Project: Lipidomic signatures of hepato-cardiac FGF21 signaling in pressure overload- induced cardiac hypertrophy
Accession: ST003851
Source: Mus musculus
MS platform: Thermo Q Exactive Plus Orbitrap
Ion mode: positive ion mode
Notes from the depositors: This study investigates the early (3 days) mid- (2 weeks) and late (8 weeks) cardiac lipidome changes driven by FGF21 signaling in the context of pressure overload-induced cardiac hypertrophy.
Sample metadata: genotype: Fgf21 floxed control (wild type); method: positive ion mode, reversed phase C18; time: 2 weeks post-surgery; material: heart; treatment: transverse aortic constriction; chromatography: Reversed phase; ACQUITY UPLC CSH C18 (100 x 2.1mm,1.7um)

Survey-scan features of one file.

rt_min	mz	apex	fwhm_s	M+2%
4.50	632.4802	1.7e5	5	-
4.50	475.2970	8.0e4	4	-
4.50	576.4183	6.7e4	5	-
4.52	859.5321	1.3e5	7	-
4.52	881.5144	1.3e5	6	-
4.53	728.5226	2.8e5	10	-
4.55	522.4647	1.4e6	5	6
4.55	536.4804	9.4e5	5	-
4.55	435.3595	4.8e5	5	-
4.55	492.4621	4.6e5	6	-
4.55	838.5593	4.4e5	6	12
4.55	480.4176	2.1e5	5	-
4.55	494.4331	1.6e5	5	-
4.55	562.5406	8.7e4	3	-
4.56	339.2888	3.2e5	7	-
4.56	385.2734	2.1e5	5	-
4.56	843.5148	1.1e5	6	-
4.57	752.5381	2.8e5	5	-
4.57	710.4909	1.5e5	5	-
4.57	766.5536	1.5e5	5	-
4.57	723.4862	1.4e5	5	-
4.57	724.5068	1.0e5	5	-
4.57	647.4225	7.3e4	5	-
4.59	195.1226	1.4e5	4	-
4.60	717.5543	3.1e5	6	-
4.62	806.5332	9.0e4	8	-
4.63	608.4652	9.6e5	9	6
4.63	497.4674	1.3e5	4	-
4.63	630.4467	7.1e4	8	-
4.65	525.4991	6.7e5	4	-
4.65	438.3937	4.7e5	6	-
4.65	539.5147	3.4e5	4	-
4.65	483.4519	2.1e5	5	-
4.67	796.5486	1.7e5	9	-
4.67	868.5100	7.6e4	8	-
4.68	933.6319	2.6e5	6	-
4.68	863.5546	2.0e5	7	-
4.68	195.1224	1.5e5	8	-
4.68	947.6479	1.4e5	7	-
4.68	647.5032	1.4e5	7	-
4.68	846.5275	7.9e4	8	-
4.70	512.4669	1.8e5	11	-
4.70	830.4701	1.6e5	7	-
4.70	905.6011	1.2e5	6	-
4.70	891.5852	1.0e5	7	-
4.72	808.4882	6.7e5	7	12
4.72	427.3775	4.2e5	5	-
4.72	472.4353	3.9e5	5	-
4.72	788.5584	2.4e5	12	-
4.72	486.4510	2.4e5	5	-
4.72	936.6216	1.6e5	6	-
4.72	514.4825	1.4e5	5	-
4.72	902.5605	1.3e5	12	-
4.72	528.4981	8.4e4	5	-
4.72	916.5816	7.9e4	5	-
4.72	716.5218	7.6e4	8	-
4.72	479.3699	7.5e4	4	-
4.72	916.5240	7.1e4	6	-
4.72	985.5278	6.8e4	7	-
4.74	894.5995	8.6e5	7	21
4.74	429.3719	5.2e5	5	-
4.74	816.5530	4.8e5	8	14
4.74	776.5204	1.4e5	10	-
4.74	444.4040	1.3e5	5	-
4.74	746.5121	7.2e4	6	-
4.75	376.3125	1.3e6	5	-
4.77	826.5351	4.8e5	9	-
4.77	850.5741	2.4e5	9	-
4.77	794.5691	8.9e4	10	-
4.77	808.5841	6.7e4	9	-
4.78	854.5690	1.0e6	7	15
4.78	418.2797	1.1e5	208	-
4.78	362.2531	1.0e5	111	-
4.78	876.5511	6.9e4	7	-
4.80	675.5436	1.4e6	7	9
4.80	697.5250	1.1e5	7	-
4.80	536.4883	7.6e4	4	-
4.80	736.4910	7.5e4	5	-
4.81	772.5487	1.0e5	7	-
4.82	623.4633	1.6e6	6	-
4.82	623.5032	1.1e6	5	10
4.82	900.5547	8.3e5	12	-
4.82	415.9770	7.0e5	7	-
4.82	790.5376	6.9e5	7	14
4.82	905.5144	3.0e5	5	13
4.82	1245.9182	3.0e5	6	33
4.82	883.5325	3.0e5	5	-
4.82	928.5902	9.9e4	5	-
4.82	392.2638	9.8e4	204	-
4.82	378.2482	9.8e4	275	-
4.82	927.4968	7.5e4	5	-
4.83	707.5565	1.9e5	5	-
4.83	195.1224	1.5e5	5	-
4.83	390.2846	7.4e4	250	-
4.85	830.5691	6.5e5	9	17
4.86	885.4975	8.0e4	7	-
4.87	800.5193	8.2e5	7	8
4.87	599.5029	1.8e5	8	-
4.87	816.4946	7.6e4	7	-
4.88	762.5435	2.3e5	12	-
4.88	836.5907	2.0e5	10	33
4.88	195.1224	1.6e5	4	-
4.88	788.5423	1.5e5	8	-
4.88	416.3004	6.7e4	205	-
4.94	812.5578	8.1e5	9	13
4.94	678.5064	2.9e5	9	-
4.94	887.5126	1.2e5	7	-
4.94	732.5316	9.3e4	11	-
4.94	870.5221	8.4e4	7	-
4.94	883.4775	8.0e4	5	-
4.96	802.5350	1.8e6	7	-
4.96	430.6524	1.2e6	7	-
4.96	1289.9434	7.3e5	7	32
4.96	838.6065	6.9e5	8	13
4.96	649.5185	2.3e5	6	-
4.96	926.5743	1.8e5	6	-
4.96	818.5089	1.4e5	8	-
4.96	787.5360	7.2e4	4	-
4.96	820.5834	6.8e4	20	-
4.96	909.5480	6.7e4	5	-
4.97	468.4039	3.8e5	5	-
4.97	822.5620	1.2e5	11	-
4.97	323.2408	9.1e4	5	-
4.97	323.4917	8.3e4	5	-
4.97	824.5909	7.2e4	5	-
4.98	836.5217	1.7e6	6	14
4.98	858.5034	1.5e5	6	-
5.00	723.5406	9.5e5	8	10
5.00	184.0729	4.0e5	22	-
5.00	766.5384	2.7e5	9	-
5.02	339.2884	4.0e5	8	-
5.02	337.2727	3.7e5	7	-
5.02	448.4351	2.5e5	5	-
5.02	790.5589	2.3e5	7	-
5.02	774.5072	1.8e5	7	-
5.02	806.5131	1.6e5	7	-
5.02	773.5335	1.4e5	6	-
5.02	816.5795	9.0e4	15	-
5.02	795.5138	7.4e4	8	-
5.04	705.5535	4.5e5	6	-
5.04	870.5989	3.6e5	7	18
5.04	912.6213	2.9e5	7	17
5.04	712.5267	1.2e5	13	-
5.04	892.5251	7.8e4	8	-
5.05	762.5069	1.0e6	7	11
5.05	812.5219	6.1e5	6	16
5.05	809.5153	1.0e5	13	-
5.05	718.4803	8.0e4	20	-
5.07	784.4883	9.2e4	6	-
5.09	911.5125	1.0e5	13	-
5.09	766.5536	6.7e4	8	-
5.10	826.5345	1.5e6	12	10
5.10	842.5087	1.6e5	13	-
5.12	862.6059	8.5e5	12	15
5.12	814.5735	6.7e5	13	-
5.13	498.4144	1.3e5	6	-
5.13	826.5711	9.9e4	9	-
5.13	848.5924	9.7e4	11	-
5.15	876.5586	1.5e6	6	-
5.15	859.5323	7.1e5	6	15
5.15	881.5145	5.0e5	6	11
5.15	881.5676	2.4e5	7	-
5.15	904.5900	2.2e5	6	-
5.15	728.5220	2.0e5	10	-
5.15	788.5232	1.6e5	9	-
5.15	938.6371	1.3e5	6	-
5.15	918.6055	1.1e5	6	-
5.15	903.4954	8.9e4	6	-
5.15	960.6521	6.8e4	4	-
5.16	864.5888	1.6e6	9	20
5.16	736.4909	1.5e6	6	8
5.16	758.4731	1.2e5	5	-
5.16	549.4618	6.7e4	3	-
5.18	195.1223	1.6e5	19	-
5.18	474.2845	9.4e4	146	-
5.18	422.2739	8.1e4	14	-
5.18	786.5426	7.0e4	9	-
5.19	553.8937	6.0e5	13	-
5.19	834.5269	4.8e5	16	-
5.19	872.5776	2.9e5	7	-
5.19	1106.7810	1.6e5	6	-
5.19	502.3160	1.2e5	194	-
5.19	776.5207	1.1e5	5	-
5.20	704.5221	5.8e5	16	-
5.20	907.5283	1.5e5	4	-
5.22	623.5019	2.1e5	11	-
5.23	738.5415	3.6e5	9	-
5.23	852.5292	3.4e5	4	-
5.23	890.6258	3.1e5	4	-
5.23	818.5702	2.9e5	7	-
5.23	874.6056	2.7e5	5	-
5.23	812.5424	2.2e5	6	-
5.23	963.6793	1.2e5	3	-
5.25	645.4750	1.2e6	7	-
5.25	846.5949	7.9e5	7	-
5.25	430.6518	5.7e5	7	-
5.25	1290.9448	2.0e5	5	-
5.25	170.0962	7.7e4	119	-
5.26	738.5066	1.8e6	6	-
5.26	768.5512	8.7e5	9	-
